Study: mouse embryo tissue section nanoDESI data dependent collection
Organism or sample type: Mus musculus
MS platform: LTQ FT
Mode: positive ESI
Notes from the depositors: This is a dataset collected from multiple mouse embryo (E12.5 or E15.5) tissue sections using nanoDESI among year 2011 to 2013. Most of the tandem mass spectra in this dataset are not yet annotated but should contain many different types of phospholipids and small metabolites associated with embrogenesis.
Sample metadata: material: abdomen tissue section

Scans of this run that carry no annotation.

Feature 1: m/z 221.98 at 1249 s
150.086	28
154.106	35
163.031	63
165.014	93
176.174	61
176.967	56
178.946	23
185.968	32
193.091	100
194.198	48
195.153	33
200.900	42
203.156	30
204.114	25

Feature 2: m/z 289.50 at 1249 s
132.008	26
156.972	15
170.056	14
184.001	15
185.062	62
199.091	11
243.272	15
244.275	22
245.189	13
248.269	12
251.201	16
261.226	93
262.264	100
272.161	23

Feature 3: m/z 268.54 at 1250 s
80.981	47
95.003	74
97.019	60
108.982	100
123.065	93
137.105	29
156.975	34
170.056	30
193.174	33
208.996	24
211.164	87
222.083	64
241.163	43
249.230	41

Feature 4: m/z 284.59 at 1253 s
92.956	17
120.057	19
158.161	35
181.074	21
227.109	15
237.774	21
238.748	14
240.095	64
240.953	29
252.150	17
253.235	100
256.282	22
266.223	40
266.982	37

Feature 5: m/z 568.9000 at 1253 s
399.247	45
498.411	38
507.447	34
510.676	41
511.618	34
524.446	47
533.482	44
535.484	34
537.416	70
538.656	68
542.302	55
549.486	99
550.544	64
551.481	100

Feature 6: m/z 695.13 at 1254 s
305.230	19
309.363	4
386.296	3
412.239	11
413.379	100
616.305	6
635.357	6
661.593	6
662.711	5
663.595	3
675.284	6
676.889	10
677.719	4
693.070	3

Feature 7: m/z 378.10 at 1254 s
289.178	20
304.274	28
305.156	21
316.039	61
317.295	30
319.226	89
331.261	55
332.241	61
333.285	46
334.192	20
345.358	71
349.099	69
359.305	100
378.098	83

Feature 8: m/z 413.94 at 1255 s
170.965	10
189.082	13
294.034	20
294.969	12
300.193	5
301.225	100
302.208	16
323.171	5
381.338	7
385.225	8
386.231	8
395.256	5
396.338	9
397.221	9

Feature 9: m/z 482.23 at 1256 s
169.161	12
339.998	14
406.424	36
421.281	19
423.238	21
435.197	12
437.295	17
445.452	12
449.403	76
450.325	15
463.309	100
464.352	26
467.556	21
468.407	15

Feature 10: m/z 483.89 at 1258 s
343.344	14
355.944	19
358.204	18
371.231	100
395.433	13
425.241	39
437.319	22
439.454	32
440.381	13
451.374	89
455.165	47
464.686	57
465.420	92
466.359	17

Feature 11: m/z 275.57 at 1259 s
136.957	4
151.020	4
187.133	9
194.180	4
201.135	6
204.064	15
211.946	6
225.090	10
231.239	38
232.212	6
245.277	6
247.071	100
248.024	14
257.305	7

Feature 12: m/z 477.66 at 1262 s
305.228	31
352.360	13
357.153	16
359.258	21
365.323	10
373.118	60
387.210	12
403.141	98
405.325	29
419.270	12
431.323	10
445.330	21
449.259	100
459.433	18

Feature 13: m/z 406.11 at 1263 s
293.169	30
305.200	14
331.312	17
335.358	15
345.291	17
347.328	43
359.181	65
361.357	25
373.177	15
375.245	15
377.261	44
387.321	100
388.244	26
389.247	18

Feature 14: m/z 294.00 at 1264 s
203.187	21
235.267	33
242.283	38
243.060	19
247.046	81
247.895	20
249.092	22
261.265	34
263.298	30
264.243	19
265.079	22
275.148	100
280.276	92
289.284	29

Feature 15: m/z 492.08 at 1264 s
365.223	9
375.198	11
381.463	28
403.341	12
431.271	15
433.365	32
445.305	13
446.294	10
447.436	17
455.375	11
459.466	100
460.466	30
473.307	85
474.405	52

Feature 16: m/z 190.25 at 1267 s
123.954	6
130.020	13
131.109	4
131.958	7
133.143	12
144.113	100
144.990	14
147.072	6
155.072	5
156.954	5
171.117	6
172.138	46
173.080	39
176.161	13

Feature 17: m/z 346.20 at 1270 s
163.964	36
240.817	35
273.145	22
285.168	44
300.035	15
301.276	32
309.251	16
313.280	100
317.027	16
318.277	28
319.363	17
327.326	61
328.337	20
329.208	14

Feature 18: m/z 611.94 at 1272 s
329.251	69
339.311	45
355.083	84
356.174	69
552.172	49
553.421	48
565.051	68
566.252	50
567.320	40
579.348	88
583.408	59
592.667	100
593.555	97
594.318	80

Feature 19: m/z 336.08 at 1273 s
148.040	17
180.040	22
247.205	26
260.829	16
263.191	31
277.246	81
289.141	23
291.293	45
303.139	26
305.212	84
307.101	31
317.197	100
318.340	27
319.282	62

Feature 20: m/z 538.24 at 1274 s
243.068	18
305.229	16
413.262	15
434.188	30
435.296	13
466.203	16
491.303	10
492.182	24
493.278	13
505.392	16
510.176	100
511.308	34
519.518	24
520.380	23

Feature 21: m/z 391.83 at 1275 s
149.059	28
264.231	41
265.176	47
266.206	100
279.129	12
303.315	10
313.081	37
331.292	13
333.289	23
345.124	12
359.189	28
363.255	33
373.277	27
374.163	29

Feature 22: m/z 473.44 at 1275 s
283.169	6
305.257	15
347.136	8
361.207	16
409.010	11
415.311	7
426.254	6
428.284	11
429.170	12
440.321	7
441.294	12
454.546	32
455.191	100
456.097	30

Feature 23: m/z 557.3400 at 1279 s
320.262	28
333.277	7
387.249	100
433.298	26
484.262	10
486.305	14
498.194	8
512.238	34
527.516	7
528.311	51
529.510	17
530.316	88
539.328	5
540.300	6

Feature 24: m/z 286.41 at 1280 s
134.983	26
143.116	16
151.154	20
158.182	38
160.983	18
210.889	44
215.163	17
229.874	36
239.945	52
241.144	47
243.058	24
259.319	100
267.262	28
268.919	34

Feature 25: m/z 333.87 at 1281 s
136.072	8
148.035	9
208.078	12
261.083	100
262.201	7
275.316	4
277.005	4
287.092	8
289.313	4
290.305	8
294.052	13
301.296	4
305.136	15
306.068	4

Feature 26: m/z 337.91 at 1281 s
147.948	10
181.175	10
247.247	28
277.215	22
279.304	34
291.166	20
293.194	8
294.151	8
305.154	20
306.269	9
307.289	8
309.083	9
319.172	100
320.303	23

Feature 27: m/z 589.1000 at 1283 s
307.298	12
516.766	10
530.726	11
531.559	17
542.531	11
543.677	14
544.684	25
545.696	12
556.657	15
557.596	14
560.578	12
570.549	94
571.495	100
572.406	10

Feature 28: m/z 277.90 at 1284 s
147.056	29
153.044	22
177.204	18
200.995	100
202.034	20
206.941	20
232.291	24
233.257	30
234.099	24
245.171	85
246.102	16
250.258	18
259.266	21
261.170	15

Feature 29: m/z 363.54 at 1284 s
155.052	22
261.140	67
302.180	45
303.280	66
305.258	100
316.143	28
317.350	38
318.292	22
319.347	43
331.238	54
333.295	43
334.196	73
344.283	53
345.274	81

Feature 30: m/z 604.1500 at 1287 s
321.299	100
365.440	27
456.189	26
460.972	56
499.410	29
505.429	36
512.895	39
531.359	26
553.510	30
575.139	72
585.472	28
587.283	25
588.102	29
592.578	36

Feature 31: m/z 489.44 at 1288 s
271.020	15
305.278	29
306.213	38
307.348	22
377.444	16
398.770	12
420.969	26
429.289	16
443.333	17
457.134	12
470.459	24
471.530	100
472.484	31
479.471	12

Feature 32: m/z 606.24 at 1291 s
293.189	8
437.427	9
447.413	9
475.480	9
517.473	8
531.410	13
545.473	14
547.379	22
559.484	18
561.531	13
573.474	22
575.491	9
587.544	100
588.564	20

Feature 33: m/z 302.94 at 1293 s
213.910	13
232.201	39
236.262	18
245.158	15
246.141	19
250.088	100
250.762	15
257.168	30
270.270	17
274.124	17
284.202	52
285.275	43
288.046	70
291.089	26

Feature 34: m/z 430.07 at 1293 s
305.136	8
326.141	14
327.325	2
340.185	2
358.101	4
402.220	100
403.245	14
411.996	5

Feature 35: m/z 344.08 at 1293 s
163.004	8
183.186	4
240.220	100
241.264	12
294.049	3
311.973	3
325.375	5
327.185	12
328.277	2

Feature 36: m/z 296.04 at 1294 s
181.111	6
207.081	16
223.066	7
235.157	25
236.117	7
237.129	22
239.175	8
243.259	11
249.219	10
252.234	6
263.143	41
265.101	6
277.203	88
278.295	100

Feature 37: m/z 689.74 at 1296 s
389.317	31
407.405	24
509.290	28
527.279	74
571.415	33
628.713	30
629.467	100
630.424	39
631.351	36
656.522	31
657.526	44
670.683	52
671.570	78
672.545	39

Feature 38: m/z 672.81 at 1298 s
264.089	3
305.183	12
306.263	6
389.188	100
390.176	84
613.361	3
627.647	2
641.547	2
653.839	5
654.616	3
655.541	7

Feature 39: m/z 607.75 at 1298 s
477.338	19
546.732	26
547.471	23
548.412	19
549.473	19
551.384	29
560.478	30
561.412	36
563.429	21
574.306	31
575.451	36
588.516	90
589.479	100
590.551	24

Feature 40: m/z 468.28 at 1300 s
168.091	25
329.272	32
355.255	26
357.275	84
409.333	28
411.329	19
425.451	21
435.529	30
436.752	22
437.503	48
449.356	21
450.436	46
451.394	100
460.141	15

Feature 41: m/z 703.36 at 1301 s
311.308	45
421.329	39
447.487	52
642.721	46
643.678	61
645.493	58
657.621	36
670.284	83
671.462	54
672.599	35
683.590	69
684.576	58
685.482	100
701.626	48

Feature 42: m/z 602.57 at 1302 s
305.175	20
384.155	21
430.143	22
477.300	14
482.161	19
484.344	19
498.249	55
528.164	86
529.192	25
530.252	25
574.257	100
575.289	26
583.526	14
585.665	16

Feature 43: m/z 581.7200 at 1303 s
261.122	100
262.150	17
330.121	44
331.134	17
342.268	43
343.230	11
455.127	20
456.194	27
534.245	38
535.296	25
537.354	10
549.464	14
553.155	17
563.482	12

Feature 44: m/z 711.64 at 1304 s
413.478	45
428.957	35
583.563	29
651.338	36
653.499	54
665.483	42
668.686	28
678.475	68
679.402	72
680.488	38
692.646	67
693.564	100
694.506	63
699.024	29

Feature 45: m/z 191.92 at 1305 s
76.888	6
79.101	6
130.011	38
132.005	10
145.043	7
146.818	9
149.020	19
156.150	8
161.174	5
163.075	13
173.022	75
173.937	100
175.024	23
179.011	4

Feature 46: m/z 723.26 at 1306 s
465.256	14
533.050	31
659.143	66
662.593	14
663.443	22
666.076	18
678.566	16
689.570	50
690.450	35
691.516	23
703.942	47
704.786	100
705.541	23
706.671	19

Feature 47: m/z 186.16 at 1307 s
72.056	6
103.935	3
104.914	4
117.150	6
129.062	17
138.865	3
140.896	7
142.908	6
145.050	12
155.978	22
157.062	10
159.140	13
167.997	100
181.956	4

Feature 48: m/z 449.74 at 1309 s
337.234	58
390.299	24
391.287	27
402.105	35
403.191	62
404.175	16
405.219	17
418.356	17
419.496	20
420.306	18
421.329	30
430.372	73
431.307	100
432.291	31

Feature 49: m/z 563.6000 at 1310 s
281.182	24
433.438	30
488.838	25
500.415	21
501.530	21
502.345	56
503.371	55
505.489	38
516.458	21
530.337	87
531.403	36
532.714	27
544.373	100
545.398	82

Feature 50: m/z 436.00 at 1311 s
294.234	100
302.716	18
347.212	12
361.267	13
363.311	10
375.320	15
377.398	29
389.146	23
391.237	15
403.268	74
404.303	10
407.253	14
417.319	61
418.383	24

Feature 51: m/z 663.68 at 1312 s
370.258	28
413.181	100
543.518	34
551.452	36
591.360	24
603.440	25
607.407	93
616.640	25
617.445	34
635.185	91
636.276	35
644.546	65
645.476	82
646.487	34

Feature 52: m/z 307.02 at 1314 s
147.965	3
200.950	6
238.940	3
249.193	7
257.326	3
260.185	15
262.000	5
263.161	3
274.106	3
275.053	4
278.151	100
279.251	8
288.174	3
289.207	6

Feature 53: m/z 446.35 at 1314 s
305.138	80
333.200	41
387.360	31
389.252	41
397.041	36
399.285	30
411.247	37
413.437	48
414.407	29
415.422	31
419.332	31
427.330	45
428.391	45
429.253	100

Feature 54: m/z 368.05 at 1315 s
247.134	14
275.078	17
293.194	25
294.987	14
307.188	18
309.262	30
321.226	17
322.230	14
323.299	19
335.204	79
339.186	100
340.294	19
349.258	100
350.256	44

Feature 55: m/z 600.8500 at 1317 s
373.338	13
430.153	17
477.266	14
482.229	20
484.212	21
498.284	43
528.185	77
530.337	16
543.449	13
569.350	12
574.302	100
581.431	18
582.519	21
583.533	25

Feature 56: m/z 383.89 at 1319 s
203.110	4
292.903	9
305.163	100
321.114	52
338.661	3
349.074	93
351.257	10
352.308	2
365.246	5
367.223	21

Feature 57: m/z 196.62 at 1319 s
111.005	5
123.146	13
125.160	8
139.091	15
151.101	9
152.097	100
164.936	16
167.122	8
168.156	12
174.924	15
177.972	14
179.024	43
180.044	7
184.068	7

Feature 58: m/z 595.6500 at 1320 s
277.160	10
339.231	12
413.283	100
483.231	8
507.489	8
535.391	9
549.536	21
550.457	13
551.407	10
563.420	23
564.499	9
576.461	29
577.484	40
578.483	15

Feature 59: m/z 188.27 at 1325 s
84.040	28
107.059	20
124.960	17
131.079	27
132.977	15
143.849	16
144.925	84
147.080	42
159.118	22
161.164	41
170.175	25
171.109	100
171.992	46
174.021	17

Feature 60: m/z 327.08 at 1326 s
237.207	15
252.185	11
266.132	10
267.243	11
280.102	13
281.136	14
282.171	24
283.143	19
291.247	16
294.164	62
295.086	28
308.233	71
309.201	100
310.130	28
